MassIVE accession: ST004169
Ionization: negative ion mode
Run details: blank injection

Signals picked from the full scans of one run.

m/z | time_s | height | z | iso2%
160.510 | 367 | 2.5e5 | - | -
89.023 | 373 | 2.5e6 | - | -
138.029 | 373 | 1.8e5 | - | -
137.011 | 375 | 3.1e5 | - | -
194.019 | 375 | 2.6e5 | - | -
102.018 | 375 | 1.7e5 | - | -
102.008 | 379 | 1.7e5 | - | -
106.040 | 381 | 5.7e5 | - | -
149.987 | 387 | 2.7e5 | - | -
208.015 | 389 | 2.2e5 | - | -
129.018 | 389 | 2.0e5 | - | -
94.979 | 395 | 3.0e6 | - | -
118.003 | 401 | 9.0e6 | - | -
237.025 | 403 | 2.0e5 | - | -
136.019 | 403 | 2.0e5 | - | -
125.003 | 405 | 2.6e5 | - | -
84.008 | 413 | 1.6e6 | 1 | -
124.993 | 413 | 2.4e5 | - | -
194.019 | 417 | 2.2e5 | - | -
94.979 | 419 | 3.0e6 | - | -
149.987 | 421 | 2.9e5 | - | -
136.008 | 425 | 1.8e5 | - | -
124.993 | 429 | 2.2e5 | - | -
118.003 | 433 | 8.6e6 | - | -
83.024 | 433 | 3.2e5 | - | -
124.993 | 433 | 1.9e5 | - | -
106.040 | 435 | 5.2e5 | - | -
100.003 | 437 | 2.6e6 | - | -
346.042 | 437 | 1.2e6 | - | -
137.011 | 437 | 2.8e5 | - | -
160.510 | 437 | 2.1e5 | - | -
95.979 | 437 | 1.7e5 | - | -
222.041 | 441 | 3.0e5 | - | -
194.018 | 443 | 2.0e5 | - | -
166.053 | 453 | 3.6e6 | - | -
145.998 | 455 | 1.5e6 | - | -
118.003 | 457 | 8.3e6 | - | -
222.041 | 463 | 4.3e5 | - | -
267.026 | 463 | 2.7e5 | - | -
118.003 | 465 | 6.8e6 | - | -
106.040 | 467 | 2.7e5 | - | -
149.988 | 469 | 2.1e5 | - | -
124.993 | 469 | 1.9e5 | - | -
100.003 | 471 | 2.2e6 | - | -
149.987 | 473 | 2.1e5 | - | -
118.003 | 475 | 7.3e6 | - | -
166.053 | 475 | 3.4e6 | - | -
208.015 | 477 | 1.9e5 | - | -
179.020 | 489 | 8.0e6 | - | -
94.979 | 489 | 2.8e6 | - | -
204.988 | 491 | 2.4e5 | - | -
199.025 | 493 | 4.5e5 | - | -
136.019 | 493 | 1.8e5 | - | -
222.041 | 501 | 3.4e5 | - | -
136.998 | 507 | 2.8e6 | - | -
172.956 | 507 | 4.0e5 | - | -
194.018 | 507 | 2.2e5 | - | -
94.979 | 521 | 2.8e6 | - | -
124.994 | 521 | 1.7e5 | - | -
137.011 | 529 | 2.5e5 | - | -
194.019 | 529 | 1.7e5 | - | -
136.998 | 531 | 2.6e6 | - | -
106.040 | 531 | 2.2e5 | - | -
117.018 | 533 | 1.2e6 | - | -
89.023 | 535 | 2.5e6 | - | -
87.007 | 535 | 4.4e5 | - | -
179.020 | 555 | 7.3e6 | - | -
84.008 | 555 | 1.6e6 | - | -
222.041 | 555 | 2.8e5 | - | -
194.018 | 555 | 1.7e5 | - | -
94.979 | 568 | 2.5e6 | - | -
94.979 | 574 | 2.4e6 | - | -
100.003 | 574 | 2.1e6 | - | -
137.011 | 574 | 2.0e5 | - | -
118.003 | 578 | 5.7e6 | - | -
166.053 | 578 | 2.7e6 | - | -
204.999 | 586 | 3.4e6 | 1 | -
149.987 | 586 | 1.7e5 | - | -
177.988 | 586 | 1.6e5 | - | -
94.979 | 594 | 2.5e6 | - | -
87.019 | 594 | 4.2e5 | - | -
86.023 | 596 | 1.4e6 | - | -
118.003 | 616 | 5.2e6 | - | -
94.979 | 624 | 2.3e6 | - | -
88.987 | 624 | 6.6e5 | - | -
106.040 | 624 | 4.2e5 | - | -
150.000 | 624 | 1.9e5 | - | -
83.024 | 626 | 2.3e5 | - | -
222.041 | 628 | 2.0e5 | - | -
118.941 | 634 | 2.0e5 | - | -
96.959 | 636 | 9.0e5 | - | -
106.040 | 638 | 2.2e5 | - | -
118.003 | 650 | 5.0e6 | - | -
204.999 | 650 | 2.1e6 | 1 | -
94.979 | 667 | 2.2e6 | - | -
101.059 | 671 | 1.6e6 | - | -
94.979 | 673 | 2.1e6 | - | -
166.053 | 675 | 2.4e6 | - | -
86.023 | 677 | 1.4e6 | - | -
166.053 | 693 | 2.3e6 | - | -
